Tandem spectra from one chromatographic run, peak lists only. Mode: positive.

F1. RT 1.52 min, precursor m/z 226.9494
224.222 5
188.130 7
160.968 6
158.964 100
138.104 10
138.056 6
130.062 3
112.112 5
108.985 19
104.068 4
96.889 5
96.084 2
95.932 6
95.107 3
95.083 6

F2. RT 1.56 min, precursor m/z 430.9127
311.153 9
308.994 9
289.713 9
285.039 10
270.191 8
268.087 8
238.065 11
237.163 18
226.168 9
215.140 9
203.026 11
186.039 9
179.176 11
177.165 10
174.032 9
171.099 9
167.032 9
164.106 15
157.078 16
156.037 8
150.026 18
149.023 100
145.008 8
144.080 11
141.116 11
141.099 10
113.955 13
112.087 12

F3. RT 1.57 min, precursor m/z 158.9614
155.084 10
147.062 11
146.095 10
145.077 8
144.080 14
143.072 9
137.070 10
130.063 100
129.951 6
129.053 6
128.060 11
127.952 7
127.051 19
124.999 8
124.966 7
120.078 11
118.047 10
117.069 11
115.051 43
114.091 8
105.052 7
103.036 10
102.046 13
100.933 9
97.966 10
96.992 8
96.937 10
95.062 14

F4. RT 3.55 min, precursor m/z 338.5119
274.150 5
266.157 5
261.122 4
249.132 4
244.166 24
226.154 6
226.124 5
217.133 5
181.132 6
171.114 4
168.115 5
161.083 6
158.091 5
147.111 18
139.119 5
136.074 8
130.085 8
129.101 29
122.095 7
120.081 15
120.043 4
115.085 8
111.071 6
110.094 6
110.070 100
102.056 4
96.080 7
95.057 4

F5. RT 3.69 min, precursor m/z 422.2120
420.209 7
419.314 6
419.250 6
419.209 7
418.240 8
416.876 8
416.224 10
415.894 7
405.720 7
386.453 6
371.192 9
363.176 9
304.135 6
275.164 28
264.038 7
244.166 6
217.120 6
214.129 9
213.123 47
183.148 7
171.110 8
167.033 13
157.130 6
150.027 8
149.022 100
136.075 7
129.101 9
127.147 28

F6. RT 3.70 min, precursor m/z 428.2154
428.218 8
423.216 14
422.880 27
422.213 100
397.164 5
381.175 6
380.672 19
380.171 43
366.174 6
363.178 4
356.180 8
324.657 9
323.829 5
315.172 6
314.831 6
314.171 23
302.146 5
296.160 10
269.106 9
218.120 5
217.118 34
213.122 7
205.082 7
183.149 11
110.070 5
104.051 5
102.053 4
101.070 6

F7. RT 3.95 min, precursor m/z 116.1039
116.106 100
97.062 15

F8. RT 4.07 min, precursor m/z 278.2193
235.112 7
230.195 8
221.091 21
220.088 68
219.082 6
213.171 15
205.100 12
204.094 5
203.086 30
202.077 12
201.043 6
193.098 14
192.093 66
191.085 42
190.079 14
185.165 10
171.151 6
159.092 6
142.086 14
141.110 7
129.101 11
122.069 7
120.079 12
116.070 9
115.093 10
115.054 14
114.090 100
110.069 24

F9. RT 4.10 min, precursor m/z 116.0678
116.069 8
114.092 23
113.103 12
107.943 13
104.057 8
103.133 4
103.052 100
102.045 15
100.942 13
99.078 7
98.086 3
98.073 4
97.063 6
96.993 10
95.009 14

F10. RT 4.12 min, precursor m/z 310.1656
300.171 5
296.094 4
286.165 12
251.121 7
245.168 14
245.150 10
245.129 13
244.165 100
226.155 11
217.134 24
211.143 4
206.099 5
199.116 7
181.077 20
175.991 4
147.112 34
130.085 8
130.064 4
130.049 5
129.100 20
120.080 23
116.069 7
115.085 4
110.070 4
106.048 4
105.053 5
104.051 99
98.058 5

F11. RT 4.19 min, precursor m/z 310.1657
300.170 4
286.165 8
279.116 3
251.121 5
246.131 3
245.169 14
245.129 12
244.165 100
227.142 2
226.154 12
218.136 4
217.133 27
201.123 12
199.116 3
197.128 3
181.098 4
155.118 5
148.115 3
147.112 27
130.085 11
130.047 3
129.101 17
120.079 16
116.069 4
115.085 3
106.047 4
104.051 82
101.106 3

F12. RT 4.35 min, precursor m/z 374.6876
340.132 5
310.169 2
261.091 4
245.167 13
245.149 12
245.131 10
244.165 100
243.080 5
234.097 4
233.095 36
226.155 11
218.137 3
217.133 24
215.085 16
186.095 3
185.092 37
168.085 6
167.081 72
147.112 22
140.069 3
130.085 6
129.101 13
122.058 4
120.080 6
116.069 4
104.051 11
102.053 9
101.106 3

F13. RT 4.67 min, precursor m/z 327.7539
327.754 7
326.247 9
317.255 12
315.250 25
312.229 11
230.198 9
227.176 42
213.159 20
209.140 7
204.170 29
199.179 17
199.144 9
196.133 10
185.165 23
183.149 6
171.149 15
169.132 8
151.085 6
147.076 7
143.088 6
142.085 88
139.085 28
129.101 7
126.090 6
116.070 47
115.092 6
114.090 100
110.070 13

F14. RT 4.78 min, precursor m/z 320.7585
320.760 17
302.263 2
301.260 13
255.170 2
228.179 6
227.175 48
199.180 17
196.133 10
189.179 3
188.176 26
171.149 7
157.137 6
143.088 7
142.085 96
115.093 6
114.090 100

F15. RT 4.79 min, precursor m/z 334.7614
334.763 29
327.248 10
326.245 53
240.182 3
231.200 4
230.197 26
227.175 9
214.163 5
213.161 50
199.181 8
196.134 2
188.176 3
186.168 4
185.165 43
143.088 6
142.085 86
131.128 7
116.069 3
115.093 6
114.090 100
100.074 4

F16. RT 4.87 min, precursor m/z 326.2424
228.176 8
227.174 13
211.144 5
210.113 7
209.103 9
199.182 6
196.133 9
192.101 6
192.078 6
188.175 7
185.164 21
171.150 5
166.062 8
157.138 7
143.089 12
142.085 47
139.086 15
133.062 7
130.064 5
127.083 7
125.070 6
120.080 14
116.097 8
116.069 26
115.093 38
114.090 100
110.070 16
102.089 10

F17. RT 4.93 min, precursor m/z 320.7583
320.759 24
315.275 2
302.264 3
301.259 15
255.170 2
228.178 7
227.175 64
213.159 8
202.192 5
199.180 15
197.138 2
196.133 10
189.179 4
188.176 30
185.165 7
171.149 6
157.136 5
156.101 2
143.088 8
142.085 100
128.106 3
115.093 6
114.090 87
100.110 7

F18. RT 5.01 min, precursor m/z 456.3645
456.365 100
441.319 6
431.258 4
430.257 28
423.310 3
409.289 3
344.284 5
343.282 20
340.259 5
326.254 4
230.196 7
227.173 5
217.131 5
197.104 4
185.163 3
170.116 3
169.134 3
147.076 4
143.089 5
142.085 54
129.101 6
126.091 3
120.079 3
116.069 7
115.092 4
114.090 64
110.071 4
99.089 3

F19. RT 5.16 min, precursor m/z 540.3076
540.310 4
537.304 5
531.304 3
427.247 4
426.746 8
418.241 7
417.740 12
409.242 3
325.187 3
316.187 10
308.197 6
229.137 2
228.134 24
216.142 10
215.139 100
211.144 2
201.142 5
201.124 4
200.139 50
183.112 4
155.117 4
116.069 2

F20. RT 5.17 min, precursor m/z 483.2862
483.289 5
474.781 4
474.281 8
424.749 3
421.282 4
418.239 3
417.740 7
415.742 3
409.248 3
391.233 3
376.219 3
367.217 3
343.280 8
342.272 7
341.771 17
340.261 4
317.192 3
316.692 3
316.187 7
308.196 7
230.113 3
216.142 10
215.139 100
211.144 14
183.149 11
169.133 3
116.069 4
101.069 3

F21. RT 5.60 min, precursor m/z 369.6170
367.277 8
366.284 17
365.953 22
365.281 11
364.284 16
363.945 45
360.278 8
359.944 10
358.271 11
353.945 10
340.258 13
327.246 9
326.245 18
310.276 15
295.227 12
294.891 9
257.198 19
229.154 9
227.176 11
199.181 8
185.165 16
142.085 48
136.074 11
129.101 43
116.069 100
114.090 9
109.100 25
95.084 16

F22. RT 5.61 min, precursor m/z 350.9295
349.279 3
348.779 4
343.280 12
341.262 3
340.260 43
244.212 14
241.191 15
230.198 2
227.176 43
213.196 7
210.149 2
199.180 28
156.101 21
142.085 27
131.128 3
128.106 13
116.069 4
114.090 19
101.113 3
100.110 100

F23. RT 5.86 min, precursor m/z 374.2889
374.290 100
370.958 1
370.289 3
369.286 1
368.952 3
368.286 10
362.944 1
360.275 1
354.271 1
349.932 1
340.259 2
324.289 2
295.226 2
294.892 3
289.217 1
283.717 1
257.197 2
227.175 1
188.175 1
142.085 1
130.104 1
129.101 8
114.090 1
109.099 1
97.099 1
95.084 1

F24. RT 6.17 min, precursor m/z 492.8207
492.822 63
435.790 7
435.291 15
385.294 12
379.298 28
378.961 29
378.750 6
374.963 5
365.219 6
337.220 7
330.727 5
330.220 24
326.208 7
316.224 20
266.150 5
263.139 7
260.183 12
245.128 9
239.138 6
235.146 9
229.154 9
217.133 6
211.144 10
183.148 8
136.075 8
129.101 8
117.073 5
116.069 100

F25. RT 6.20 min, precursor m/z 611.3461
611.347 6
584.325 4
583.322 9
578.928 5
568.943 6
568.439 12
567.939 26
562.941 8
562.440 18
561.938 28
499.799 6
499.296 8
455.266 5
425.265 4
396.269 4
395.266 9
374.961 5
296.197 8
246.117 11
245.113 100
215.138 7
213.124 4
197.127 6
169.133 6
129.101 5
120.080 4
116.069 9
101.069 4

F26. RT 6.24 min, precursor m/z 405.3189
405.320 50
374.962 3
357.297 5
354.275 12
344.284 5
343.281 27
341.262 19
340.259 100
326.254 5
292.737 4
292.236 12
269.186 7
255.170 3
241.190 4
230.198 5
228.179 5
227.175 51
213.168 3
210.149 5
200.183 4
199.180 32
156.101 20
143.088 4
142.085 58
128.105 18
115.092 3
114.090 44
100.110 15

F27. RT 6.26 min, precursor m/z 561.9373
561.939 100
554.932 1
553.932 1
553.429 2
552.934 2
513.386 1
497.893 1
441.834 1
386.296 1
385.794 2
385.292 5
378.285 1
375.295 1
374.963 2
354.299 1
344.182 1
326.303 2
281.184 1
281.101 1
257.197 3
230.111 1
229.154 1
213.124 1
171.150 1
152.070 1
129.101 6
116.069 1

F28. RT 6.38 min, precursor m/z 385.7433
342.182 12
298.212 18
296.198 11
280.200 5
279.169 7
277.154 24
273.160 6
245.165 8
217.134 11
200.147 8
199.144 54
198.137 5
197.128 17
195.113 8
188.143 34
184.139 12
171.149 38
169.131 5
167.120 5
132.101 19
132.080 15
129.101 25
126.054 10
121.082 6
120.079 100
116.070 8
98.058 6
95.084 7

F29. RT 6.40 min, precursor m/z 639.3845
629.490 17
621.492 23
568.946 18
568.441 19
560.929 40
453.348 20
383.229 23
365.215 18
346.167 22
340.260 31
326.206 37
311.213 20
245.114 20
244.130 61
230.113 22
229.154 73
227.174 18
218.211 21
215.136 26
213.123 59
171.148 21
155.079 30
151.086 18
147.076 37
129.101 52
120.079 43
117.073 17
116.069 100

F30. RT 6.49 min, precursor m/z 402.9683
402.968 66
401.291 5
400.958 5
400.297 8
399.969 12
399.303 100
398.969 93
397.297 6
396.967 10
394.294 5
393.298 15
392.965 12
385.795 9
385.294 18
384.303 16
383.968 68
380.278 5
379.293 5
378.960 5
377.964 6
376.778 8
373.293 5
340.258 7
318.896 5
257.199 5
229.154 8
129.101 22
116.070 8

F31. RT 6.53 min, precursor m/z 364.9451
364.948 100
363.274 15
363.011 7
359.276 23
358.940 12
340.257 13
291.181 8
281.222 15
272.231 8
257.195 9
245.135 7
244.128 9
161.131 6
154.085 10
151.084 8
148.060 7
147.076 7
142.086 7
129.101 31
120.079 9
116.069 32
114.090 7
95.084 10

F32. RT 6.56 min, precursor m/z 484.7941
484.799 9
473.274 26
439.323 13
419.748 10
409.291 13
398.250 14
397.244 23
376.223 13
346.216 39
345.714 85
342.184 12
340.260 26
326.209 17
298.180 10
297.688 34
297.187 100
279.170 13
245.130 14
227.177 10
221.129 13
215.140 14
197.129 13
171.114 10
142.085 9
132.101 49
129.102 11
120.079 19
116.069 37

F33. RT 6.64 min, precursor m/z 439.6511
439.651 34
437.300 5
436.844 10
436.342 28
435.988 13
435.841 31
429.312 8
428.974 8
427.334 6
423.301 10
398.283 7
385.291 9
383.969 14
379.968 10
378.289 5
374.960 6
370.290 26
369.954 5
324.290 7
312.290 8
257.197 6
171.113 69
155.089 9
154.085 100
139.086 6
129.101 25
122.058 14
116.068 13

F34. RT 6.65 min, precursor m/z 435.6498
435.652 28
433.977 10
433.311 6
432.977 8
432.307 11
429.310 8
428.976 10
424.976 8
423.302 13
419.302 8
385.291 11
382.957 6
379.968 19
378.290 15
374.288 9
370.289 33
364.286 7
346.107 11
324.289 8
174.056 6
172.116 6
171.113 76
155.089 6
154.085 100
139.085 8
129.101 21
122.059 14
116.069 11

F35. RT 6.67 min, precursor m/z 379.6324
377.956 13
377.784 6
377.281 17
376.780 37
374.296 47
373.962 100
373.289 6
372.959 6
370.284 6
368.288 16
367.955 19
359.950 7
354.942 7
340.320 14
297.084 6
295.225 18
294.891 32
289.217 9
257.197 28
129.101 72
97.099 8
95.083 6

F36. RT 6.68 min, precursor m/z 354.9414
354.944 39
353.269 14
352.271 11
351.933 20
351.749 10
344.915 11
343.284 11
307.222 10
299.818 14
295.227 34
294.892 15
290.795 13
285.231 11
284.977 10
257.197 38
171.114 17
165.103 14
154.085 24
151.084 23
144.064 24
129.101 100
116.070 47
109.100 13
107.084 10
95.083 30

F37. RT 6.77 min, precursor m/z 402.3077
402.305 100
399.959 10
399.293 7
398.971 17
398.307 31
396.972 7
396.303 10
392.967 6
392.306 5
385.289 8
378.959 11
378.297 5
374.958 7
374.285 12
343.280 5
340.258 10
324.290 6
257.198 7
229.156 5
151.083 6
129.101 30
116.069 17

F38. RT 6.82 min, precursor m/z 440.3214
440.320 23
438.311 3
437.982 3
433.982 4
429.981 4
429.312 4
428.979 5
428.309 4
423.969 7
423.302 6
398.284 8
385.292 10
382.961 5
378.962 3
374.960 9
374.289 31
370.289 7
324.289 9
257.197 6
172.116 7
171.113 60
155.089 15
154.085 100
139.086 5
129.100 21
122.058 14
116.069 10

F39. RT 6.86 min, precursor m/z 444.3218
444.321 20
441.298 16
440.987 13
440.655 17
440.320 19
429.979 8
428.306 8
427.974 7
424.308 8
423.973 7
423.298 9
398.283 7
388.972 7
388.306 17
385.290 9
379.299 13
378.962 11
374.963 12
374.291 14
257.197 7
186.114 7
172.116 7
171.113 59
155.088 11
154.085 100
129.101 17
122.058 13
116.069 13

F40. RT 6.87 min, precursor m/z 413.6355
411.967 67
411.299 100
410.964 19
410.303 29
409.969 35
407.966 16
405.956 12
405.292 28
404.960 10
404.294 12
401.310 9
400.975 10
396.974 10
391.294 10
389.307 12
388.972 25
388.305 35
385.792 17
385.290 23
374.292 28
370.288 10
324.290 15
129.100 46
116.070 24

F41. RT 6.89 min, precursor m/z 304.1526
304.155 3
257.196 9
222.160 3
205.133 3
195.149 4
192.100 4
175.075 4
174.091 3
157.064 9
156.101 3
134.068 4
133.064 21
132.080 7
130.104 4
130.073 10
129.101 40
129.068 100
128.060 7
115.053 18
112.074 3
109.099 3
107.083 3
105.069 6
103.053 3
101.105 4
97.099 3
96.079 4
95.083 10

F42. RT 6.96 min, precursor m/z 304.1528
285.191 2
257.197 8
222.159 2
212.177 3
205.132 4
192.101 3
175.075 6
157.064 12
134.067 5
133.064 28
132.079 4
130.104 5
130.072 9
129.101 35
129.069 100
128.061 10
122.057 3
120.080 2
115.052 15
109.100 4
105.068 4
101.106 4
95.083 8

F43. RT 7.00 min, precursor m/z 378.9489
378.954 100
377.282 23
376.271 32
375.770 49
375.293 64
374.959 77
374.291 15
373.956 21
373.279 30
372.951 23
370.284 22
369.957 13
369.768 15
369.289 28
368.957 24
299.822 20
295.219 17
294.888 14
290.219 15
257.196 19
157.065 14
154.083 22
151.085 15
142.085 14
129.101 72
120.079 13
116.069 40
95.084 18

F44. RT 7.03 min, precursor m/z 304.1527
257.197 4
192.102 6
175.075 3
174.091 3
157.064 17
155.060 3
154.085 2
134.066 2
133.063 24
132.079 4
130.072 9
129.101 24
129.068 100
128.061 9
115.052 11
107.083 2
105.069 4
95.084 5

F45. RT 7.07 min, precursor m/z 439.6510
437.314 9
436.972 9
436.318 14
435.981 11
432.979 9
431.314 9
429.980 9
427.974 12
423.857 11
422.850 9
415.311 9
385.293 12
375.298 14
374.961 34
374.290 25
370.290 16
324.288 9
171.113 64
154.085 100
151.087 9
142.085 11
129.100 28
122.059 15
116.069 23

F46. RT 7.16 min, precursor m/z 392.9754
392.975 100
391.302 13
391.280 24
390.959 26
390.289 24
389.954 17
388.966 28
387.306 14
385.292 43
377.947 15
374.962 33
374.287 18
370.292 19
326.305 16
324.289 22
257.195 15
171.112 14
154.086 41
151.085 16
149.022 23
129.101 50
120.080 24
116.070 15
109.099 17
97.099 15

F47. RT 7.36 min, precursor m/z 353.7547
353.757 16
350.264 14
349.756 19
349.252 16
347.247 15
346.912 28
345.002 16
304.153 21
294.892 11
257.197 28
174.091 47
158.067 13
157.064 100
154.085 47
151.086 38
129.101 89
129.069 34
122.058 14
95.084 13

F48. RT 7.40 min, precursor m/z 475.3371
475.339 100
473.656 3
473.329 2
472.978 3
472.671 4
472.340 7
472.008 24
471.673 37
471.340 30
470.004 4
469.669 10
469.337 12
465.671 4
465.334 4
463.324 4
426.310 4
385.292 3
374.959 2
374.291 5
370.289 3
324.287 4
304.153 3
250.178 9
171.113 3
157.064 6
154.085 7
129.100 5
116.069 4

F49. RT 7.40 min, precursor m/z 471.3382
471.339 100
469.667 8
469.333 9
468.656 4
468.339 4
467.655 4
467.329 3
465.999 7
465.670 9
465.334 8
464.998 3
463.317 3
460.318 3
459.998 3
458.987 3
458.865 3
426.311 5
385.293 6
374.962 3
374.289 8
324.287 4
304.154 5
171.112 5
158.068 3
157.064 8
154.086 9
129.101 6
116.068 9

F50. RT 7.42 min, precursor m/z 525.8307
525.832 100
523.312 9
517.330 10
516.825 14
512.335 11
511.836 27
476.299 9
469.792 10
469.288 15
462.800 6
455.289 8
428.252 11
409.251 7
408.249 27
330.184 7
329.181 18
310.182 16
309.180 70
213.160 22
187.108 11
185.164 28
171.114 8
154.085 11
151.085 6
143.079 7
133.084 7
129.101 11
116.069 28

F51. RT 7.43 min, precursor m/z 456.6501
455.143 21
454.987 25
454.851 21
454.327 28
454.002 49
453.313 29
452.988 18
452.865 32
452.669 21
452.308 22
450.320 19
449.820 18
445.318 23
442.315 18
441.977 24
434.329 23
385.293 27
375.295 56
374.961 84
374.290 28
372.825 35
171.112 54
165.101 24
154.085 100
151.085 89
129.101 41
116.070 79
102.066 19

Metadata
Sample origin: Xenorhabdus
Mass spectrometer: impact
Preparation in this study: Bacterial culture extracts analysed by UPLC-HRMS on a Bruker impact QTOF instrument.
Study: Xenorhabdus Photorhabdus GoetheUni
